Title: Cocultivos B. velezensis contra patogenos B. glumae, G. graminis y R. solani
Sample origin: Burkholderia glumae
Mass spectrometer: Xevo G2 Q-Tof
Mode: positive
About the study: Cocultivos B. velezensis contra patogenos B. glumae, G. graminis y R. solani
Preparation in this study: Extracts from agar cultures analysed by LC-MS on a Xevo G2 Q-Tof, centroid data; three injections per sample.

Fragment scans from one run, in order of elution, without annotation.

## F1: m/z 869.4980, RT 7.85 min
m=155.073 h=12 | m=199.099 h=17 | m=200.106 h=15 | m=214.124 h=13 | m=243.125 h=23 | m=271.160 h=12 | m=331.179 h=18 | m=419.232 h=18 | m=435.229 h=13 | m=869.497 h=999

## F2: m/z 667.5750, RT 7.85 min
m=70.069 h=135 | m=97.080 h=43 | m=115.090 h=999 | m=116.075 h=192 | m=116.094 h=48 | m=141.070 h=51 | m=333.298 h=90 | m=334.291 h=44 | m=351.310 h=136 | m=352.291 h=233

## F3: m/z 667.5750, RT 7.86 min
m=70.069 h=99 | m=97.082 h=28 | m=115.091 h=999 | m=116.074 h=174 | m=116.095 h=30 | m=333.294 h=53 | m=351.308 h=101 | m=352.297 h=164 | m=353.317 h=29 | m=369.311 h=25

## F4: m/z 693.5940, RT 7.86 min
m=70.069 h=102 | m=115.090 h=999 | m=116.074 h=173 | m=116.095 h=46 | m=331.315 h=30 | m=359.310 h=76 | m=377.326 h=79 | m=378.311 h=170 | m=379.314 h=28 | m=395.337 h=44

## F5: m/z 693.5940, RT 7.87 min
m=70.069 h=84 | m=95.088 h=46 | m=115.090 h=999 | m=116.074 h=226 | m=116.095 h=41 | m=331.320 h=40 | m=359.313 h=43 | m=377.320 h=103 | m=378.311 h=148 | m=379.311 h=50

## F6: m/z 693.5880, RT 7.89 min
m=70.068 h=136 | m=97.076 h=55 | m=115.090 h=999 | m=116.076 h=153 | m=116.096 h=48 | m=359.313 h=97 | m=377.325 h=100 | m=378.313 h=190 | m=379.312 h=35 | m=395.338 h=42

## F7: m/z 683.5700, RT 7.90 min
m=70.069 h=131 | m=113.074 h=60 | m=114.059 h=51 | m=115.090 h=999 | m=116.075 h=238 | m=133.101 h=66 | m=349.292 h=138 | m=350.281 h=142 | m=368.292 h=109 | m=385.321 h=74

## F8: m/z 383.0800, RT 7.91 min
m=59.993 h=113 | m=88.026 h=723 | m=116.057 h=999 | m=117.058 h=95 | m=140.148 h=67 | m=148.027 h=82 | m=177.976 h=65 | m=204.097 h=149 | m=210.960 h=71 | m=212.958 h=95

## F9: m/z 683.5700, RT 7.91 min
m=70.069 h=150 | m=114.061 h=57 | m=115.091 h=999 | m=116.075 h=216 | m=116.095 h=53 | m=133.100 h=71 | m=349.296 h=122 | m=350.277 h=82 | m=368.290 h=146 | m=385.313 h=69

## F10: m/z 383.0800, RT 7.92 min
m=59.994 h=59 | m=88.025 h=599 | m=116.056 h=999 | m=117.060 h=75 | m=140.146 h=57 | m=148.028 h=54 | m=172.119 h=82 | m=179.979 h=52 | m=204.091 h=108 | m=210.962 h=84

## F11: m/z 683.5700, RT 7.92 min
m=70.069 h=165 | m=113.075 h=55 | m=115.091 h=999 | m=116.073 h=281 | m=133.102 h=56 | m=322.287 h=61 | m=339.306 h=78 | m=349.290 h=76 | m=350.276 h=103 | m=368.292 h=104

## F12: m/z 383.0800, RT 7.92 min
m=116.056 h=999 | m=117.059 h=166 | m=140.149 h=327 | m=148.031 h=430 | m=162.040 h=230 | m=172.120 h=444 | m=177.977 h=379 | m=204.091 h=801 | m=205.093 h=182 | m=210.960 h=455
